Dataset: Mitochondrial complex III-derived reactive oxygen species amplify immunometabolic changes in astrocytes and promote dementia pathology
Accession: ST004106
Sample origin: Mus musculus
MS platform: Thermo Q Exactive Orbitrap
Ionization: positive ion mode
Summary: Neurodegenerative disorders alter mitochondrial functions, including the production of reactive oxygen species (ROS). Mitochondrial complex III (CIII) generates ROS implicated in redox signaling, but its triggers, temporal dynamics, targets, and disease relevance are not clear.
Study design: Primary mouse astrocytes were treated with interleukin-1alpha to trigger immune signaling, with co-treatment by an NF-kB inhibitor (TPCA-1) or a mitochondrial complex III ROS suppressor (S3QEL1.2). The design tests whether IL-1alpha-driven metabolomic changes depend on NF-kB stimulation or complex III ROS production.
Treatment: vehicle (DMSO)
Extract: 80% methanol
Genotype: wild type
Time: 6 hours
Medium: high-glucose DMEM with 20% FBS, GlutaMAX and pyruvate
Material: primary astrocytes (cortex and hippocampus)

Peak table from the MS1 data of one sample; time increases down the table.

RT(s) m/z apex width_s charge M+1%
623 251.123 1.5e5 8 - -
623 265.085 1.4e5 6 - -
623 273.018 1.4e5 9 - -
623 127.039 1.2e5 5 - -
623 257.010 1.1e5 5 - -
624 380.111 4.4e5 9 - -
624 102.128 2.7e5 39 - -
624 145.049 1.8e5 7 - -
624 294.987 1.7e5 16 - -
624 189.030 1.5e5 7 - -
624 246.976 1.1e5 5 - -
624 90.091 1.0e5 16 - -
624 384.089 9.9e4 8 - -
624 292.139 9.3e4 5 - -
625 198.004 3.3e5 30 - -
625 195.010 1.8e5 6 - -
625 871.075 1.8e5 13 - -
625 603.063 1.8e5 8 - -
625 79.672 1.7e5 9 - -
625 316.029 1.6e5 6 - -
625 341.044 1.4e5 20 - -
625 417.553 1.2e5 15 - -
626 495.062 4.3e5 20 - -
626 658.065 4.3e5 23 - -
626 550.062 4.2e5 20 - -
626 605.061 3.9e5 25 1 49
626 79.228 3.9e5 22 - -
626 79.006 3.4e5 22 - -
626 556.052 3.1e5 20 - -
626 656.067 3.0e5 12 - -
626 875.069 3.0e5 20 - -
626 79.450 2.8e5 8 - -
626 234.097 2.5e5 9 - -
626 445.053 2.4e5 5 - -
626 723.051 1.9e5 21 - -
626 447.051 1.8e5 9 - -
626 78.784 1.6e5 12 - -
626 79.227 1.5e5 22 - -
626 268.017 1.5e5 10 - -
626 419.551 1.4e5 15 - -
626 312.546 1.3e5 21 - -
626 79.005 1.2e5 22 - -
627 127.021 4.2e5 9 - -
627 181.037 4.1e5 22 - -
627 388.033 3.2e5 8 - -
627 130.010 2.7e5 14 - -
627 872.076 2.5e5 10 - -
627 505.047 2.0e5 6 - -
627 127.019 1.9e5 13 - -
627 88.063 1.1e5 26 - -
628 398.020 4.5e5 12 1 33
628 253.032 3.2e5 6 - -
628 662.060 3.1e5 13 - -
628 783.079 3.1e5 7 - -
628 626.079 3.0e5 6 - -
628 523.048 2.6e5 7 - -
628 787.074 2.4e5 13 - -
628 108.011 2.3e5 12 - -
628 781.082 2.1e5 12 - -
628 102.078 1.0e5 7 - -
630 130.060 4.4e5 10 - -
630 130.037 3.8e5 7 - -
630 773.076 3.8e5 6 - -
630 112.039 3.7e5 8 - -
630 398.032 3.6e5 13 - -
630 523.034 3.4e5 6 - -
630 785.076 3.1e5 10 - -
630 376.050 3.0e5 5 - -
630 873.074 2.5e5 20 - -
630 339.047 2.5e5 7 - -
630 304.100 2.3e5 7 - -
630 420.001 1.1e5 19 - -
630 708.072 1.1e5 20 - -
631 607.057 3.7e5 20 - -
631 229.066 3.7e5 9 - -
631 117.066 3.7e5 15 - -
631 190.118 3.6e5 16 - -
631 664.056 3.2e5 7 - -
631 294.060 3.0e5 8 - -
631 224.994 2.9e5 8 - -
631 266.021 2.7e5 12 - -
631 146.165 2.6e5 9 - -
631 333.086 2.3e5 18 - -
632 75.031 3.9e5 9 - -
632 85.052 3.9e5 8 - -
632 151.047 3.7e5 8 - -
632 172.073 3.6e5 10 - -
632 154.980 3.4e5 27 - -
632 128.070 3.1e5 16 - -
632 609.054 2.7e5 14 - -
632 210.072 1.4e5 13 - -
632 80.049 1.1e5 13 - -
632 311.547 1.0e5 11 - -
633 76.076 4.7e5 10 - -
633 344.041 3.3e5 22 - -
633 85.028 3.3e5 6 - -
633 152.031 2.7e5 7 - -
633 419.074 2.6e5 6 - -
633 74.023 1.4e5 12 - -
633 332.094 1.3e5 6 - -
